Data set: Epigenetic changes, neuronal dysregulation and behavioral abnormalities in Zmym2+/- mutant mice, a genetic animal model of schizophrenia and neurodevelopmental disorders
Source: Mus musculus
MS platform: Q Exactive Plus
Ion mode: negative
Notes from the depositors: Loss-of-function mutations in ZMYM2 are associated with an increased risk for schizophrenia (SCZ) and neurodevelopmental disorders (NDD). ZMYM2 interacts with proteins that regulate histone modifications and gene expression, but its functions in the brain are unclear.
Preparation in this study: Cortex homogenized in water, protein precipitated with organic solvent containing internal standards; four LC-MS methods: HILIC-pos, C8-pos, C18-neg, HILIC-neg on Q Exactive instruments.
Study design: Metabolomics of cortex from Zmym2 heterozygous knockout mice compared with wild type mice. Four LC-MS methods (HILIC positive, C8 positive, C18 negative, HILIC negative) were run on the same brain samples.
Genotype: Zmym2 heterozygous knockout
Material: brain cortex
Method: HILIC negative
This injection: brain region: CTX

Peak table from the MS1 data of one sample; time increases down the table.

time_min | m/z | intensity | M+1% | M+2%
9.68 | 286.057 | 1.9e5 | 15 | -
9.70 | 73.030 | 2.8e5 | - | -
9.70 | 306.077 | 2.1e5 | - | -
9.70 | 96.960 | 2.0e5 | - | -
9.71 | 130.087 | 1.8e5 | - | -
9.71 | 121.030 | 1.7e5 | - | -
9.71 | 89.024 | 1.3e6 | - | -
9.72 | 155.947 | 1.6e6 | - | -
9.72 | 89.024 | 1.3e6 | - | -
9.73 | 369.000 | 3.0e5 | 11 | -
9.74 | 140.987 | 1.8e5 | - | -
9.74 | 73.030 | 2.7e5 | - | -
9.74 | 154.941 | 1.3e5 | - | -
9.75 | 156.944 | 1.1e6 | - | -
9.75 | 122.976 | 6.4e5 | - | -
9.76 | 122.976 | 5.6e5 | - | -
9.76 | 96.970 | 4.1e5 | - | -
9.76 | 110.025 | 1.8e5 | - | -
9.77 | 89.024 | 1.3e6 | - | -
9.78 | 76.970 | 1.5e6 | - | -
9.78 | 376.946 | 1.7e5 | - | -
9.78 | 172.966 | 1.3e5 | - | -
9.78 | 320.063 | 8.9e5 | 14 | 3
9.78 | 96.970 | 4.3e5 | - | -
9.78 | 88.988 | 4.2e5 | - | -
9.78 | 73.030 | 2.7e5 | - | -
9.78 | 128.036 | 1.6e5 | - | -
9.78 | 360.971 | 1.4e5 | 10 | -
9.78 | 284.042 | 1.3e5 | - | -
9.78 | 216.052 | 1.3e5 | 13 | -
9.80 | 96.960 | 2.1e5 | - | -
9.80 | 339.993 | 1.8e5 | 36 | -
9.81 | 78.959 | 4.1e5 | - | -
9.81 | 73.030 | 2.5e5 | - | -
9.82 | 96.970 | 3.7e5 | - | -
9.83 | 89.024 | 1.2e6 | - | -
9.84 | 96.960 | 2.6e5 | - | -
9.85 | 78.959 | 4.0e5 | - | -
9.85 | 121.030 | 1.5e5 | - | -
9.85 | 141.017 | 3.8e5 | - | -
9.86 | 76.970 | 1.6e6 | - | -
9.86 | 94.981 | 1.5e6 | - | -
9.87 | 96.970 | 3.0e5 | - | -
9.87 | 122.976 | 5.4e5 | - | -
9.89 | 78.959 | 3.8e5 | - | -
9.89 | 96.976 | 1.6e5 | - | -
9.89 | 121.030 | 1.6e5 | - | -
9.89 | 172.951 | 1.6e5 | - | -
9.89 | 172.952 | 1.4e5 | - | -
9.90 | 76.970 | 1.5e6 | - | -
9.91 | 122.976 | 5.0e5 | - | -
9.92 | 121.030 | 1.5e5 | - | -
9.94 | 73.030 | 2.6e5 | - | -
9.94 | 122.976 | 7.0e5 | 3 | -
9.94 | 96.960 | 2.5e5 | - | -
9.94 | 172.966 | 1.7e5 | - | -
9.95 | 94.981 | 1.4e6 | - | -
9.95 | 121.030 | 1.4e5 | - | -
9.95 | 136.937 | 2.5e5 | - | -
9.95 | 140.987 | 1.8e5 | - | -
9.96 | 78.959 | 3.7e5 | - | -
9.96 | 96.977 | 1.5e5 | - | -
9.97 | 122.976 | 5.7e5 | - | -
9.97 | 130.087 | 1.8e5 | - | -
9.97 | 112.052 | 4.9e5 | - | -
9.98 | 73.030 | 2.3e5 | - | -
9.99 | 96.960 | 2.6e5 | - | -
9.99 | 76.970 | 1.4e6 | - | -
10.00 | 89.024 | 1.2e6 | - | -
10.00 | 172.966 | 1.6e5 | - | -
10.00 | 156.944 | 1.2e6 | - | -
10.01 | 78.959 | 3.6e5 | - | -
10.01 | 96.970 | 2.6e5 | - | -
10.01 | 94.981 | 1.4e6 | - | -
10.02 | 172.951 | 1.6e5 | - | -
10.03 | 78.959 | 3.1e5 | - | -
10.05 | 76.970 | 1.3e6 | - | -
10.05 | 172.966 | 1.4e5 | - | -
10.05 | 78.959 | 3.3e5 | - | -
10.05 | 136.937 | 2.2e5 | - | -
10.05 | 130.087 | 1.7e5 | 11 | -
10.06 | 172.951 | 1.7e5 | - | -
10.07 | 76.970 | 1.4e6 | - | -
10.07 | 89.024 | 1.3e6 | - | -
10.07 | 94.981 | 1.5e6 | - | -
10.08 | 122.976 | 5.0e5 | - | -
10.08 | 96.970 | 2.5e5 | 6 | -
10.09 | 76.970 | 1.6e6 | - | -
10.11 | 122.976 | 5.2e5 | - | -
10.11 | 89.024 | 1.4e6 | - | -
10.12 | 96.970 | 2.7e5 | - | -
10.12 | 140.987 | 1.7e5 | - | -
10.14 | 136.937 | 2.3e5 | - | -
10.15 | 172.966 | 1.7e5 | - | -
10.17 | 96.970 | 2.6e5 | - | -
10.17 | 73.030 | 2.6e5 | - | -
10.17 | 136.937 | 2.6e5 | - | -
10.17 | 96.976 | 1.8e5 | - | -
10.18 | 156.944 | 1.2e6 | - | -
10.18 | 172.952 | 1.5e5 | - | -
10.18 | 121.030 | 1.4e5 | - | -
10.18 | 89.024 | 1.1e6 | - | -
10.19 | 94.981 | 1.5e6 | - | -
10.19 | 122.976 | 6.3e5 | - | -
10.19 | 78.959 | 3.3e5 | - | -
10.19 | 172.951 | 1.8e5 | - | -
10.19 | 130.087 | 1.7e5 | - | -
10.20 | 76.970 | 1.4e6 | - | -
10.20 | 140.987 | 1.8e5 | - | -
10.21 | 121.030 | 1.4e5 | - | -
10.22 | 89.024 | 1.1e6 | - | -
10.23 | 172.966 | 1.6e5 | - | -
10.23 | 96.960 | 2.9e5 | - | -
10.24 | 172.950 | 1.6e5 | - | -
10.24 | 174.947 | 1.4e5 | - | -
10.25 | 76.970 | 1.3e6 | - | -
10.26 | 89.024 | 1.2e6 | - | -
10.27 | 419.089 | 1.7e5 | - | -
10.27 | 112.052 | 3.8e5 | - | -
10.29 | 130.087 | 1.9e5 | - | -
10.29 | 121.030 | 1.4e5 | 12 | -
10.30 | 89.024 | 1.2e6 | - | -
10.31 | 122.976 | 5.5e5 | - | -
10.31 | 140.986 | 2.0e5 | - | -
10.32 | 76.970 | 1.4e6 | - | -
10.32 | 96.970 | 2.5e5 | - | -
10.32 | 172.952 | 1.5e5 | - | -
10.33 | 136.937 | 2.5e5 | - | -
10.34 | 140.986 | 1.9e5 | - | -
10.35 | 172.951 | 1.9e5 | - | -
10.35 | 156.944 | 1.3e6 | - | -
10.35 | 78.959 | 3.3e5 | - | -
10.35 | 96.960 | 2.6e5 | - | -
10.35 | 136.937 | 2.4e5 | - | -
10.36 | 130.087 | 1.7e5 | - | -
10.37 | 76.970 | 1.5e6 | - | -
10.37 | 94.981 | 1.5e6 | - | -
10.37 | 89.024 | 1.3e6 | - | -
10.38 | 122.976 | 5.8e5 | - | -
10.39 | 136.937 | 3.6e5 | - | -
10.39 | 172.950 | 1.7e5 | - | -
10.40 | 154.942 | 1.3e5 | - | -
10.41 | 96.970 | 2.3e5 | - | -
10.41 | 154.941 | 1.3e5 | - | -
10.42 | 78.959 | 2.9e5 | - | -
10.43 | 89.024 | 1.5e6 | - | -
10.43 | 112.052 | 4.5e5 | - | -
10.43 | 130.087 | 1.9e5 | - | -
10.43 | 96.977 | 1.4e5 | - | -
10.44 | 76.970 | 1.6e6 | - | -
10.44 | 78.959 | 2.6e5 | - | -
10.44 | 73.030 | 2.5e5 | - | -
10.46 | 172.966 | 1.8e5 | - | -
10.46 | 172.951 | 1.6e5 | - | -
10.46 | 156.944 | 1.2e6 | - | -
10.47 | 73.030 | 2.2e5 | - | -
10.48 | 136.937 | 2.3e5 | - | -
10.51 | 76.970 | 1.3e6 | - | -
10.51 | 96.970 | 2.5e5 | - | -
10.51 | 73.030 | 2.2e5 | - | -
10.51 | 136.937 | 2.1e5 | - | -
10.52 | 172.951 | 1.7e5 | - | -
10.53 | 122.976 | 5.1e5 | - | -
10.53 | 172.950 | 1.8e5 | - | -
10.53 | 78.959 | 2.7e5 | - | -
10.53 | 419.089 | 1.7e5 | - | -
10.54 | 140.987 | 2.1e5 | - | -
10.54 | 94.981 | 1.6e6 | - | -
10.55 | 76.970 | 1.4e6 | - | -
10.56 | 73.030 | 2.4e5 | - | -
10.56 | 76.970 | 1.4e6 | - | -
10.56 | 156.944 | 1.3e6 | - | -
10.56 | 136.937 | 3.7e5 | - | -
10.57 | 89.024 | 1.3e6 | - | -
10.58 | 96.970 | 2.1e5 | - | -
10.58 | 172.964 | 1.6e5 | - | -
10.59 | 96.960 | 2.9e5 | - | -
10.59 | 73.030 | 2.2e5 | - | -
10.59 | 78.959 | 2.7e5 | - | -
10.60 | 76.970 | 1.5e6 | - | -
10.61 | 172.951 | 1.8e5 | - | -
10.61 | 94.981 | 1.5e6 | - | -
10.62 | 89.024 | 1.3e6 | - | -
10.62 | 96.970 | 2.0e5 | 7 | 9
10.62 | 96.977 | 1.4e5 | - | -
10.64 | 172.950 | 1.6e5 | - | -
10.64 | 89.024 | 1.3e6 | - | -
10.65 | 76.970 | 1.5e6 | - | -
10.66 | 89.024 | 1.3e6 | - | -
10.66 | 96.960 | 3.0e5 | - | -
10.66 | 96.970 | 2.0e5 | - | -
10.67 | 78.959 | 3.0e5 | - | -
10.69 | 76.970 | 1.5e6 | - | -
10.69 | 78.959 | 2.6e5 | - | -
10.70 | 130.087 | 1.7e5 | - | -
10.71 | 94.981 | 1.5e6 | - | -
10.71 | 76.970 | 1.4e6 | - | -
10.71 | 313.931 | 1.8e5 | - | -
10.72 | 172.951 | 1.7e5 | - | -
10.73 | 78.959 | 2.8e5 | - | -
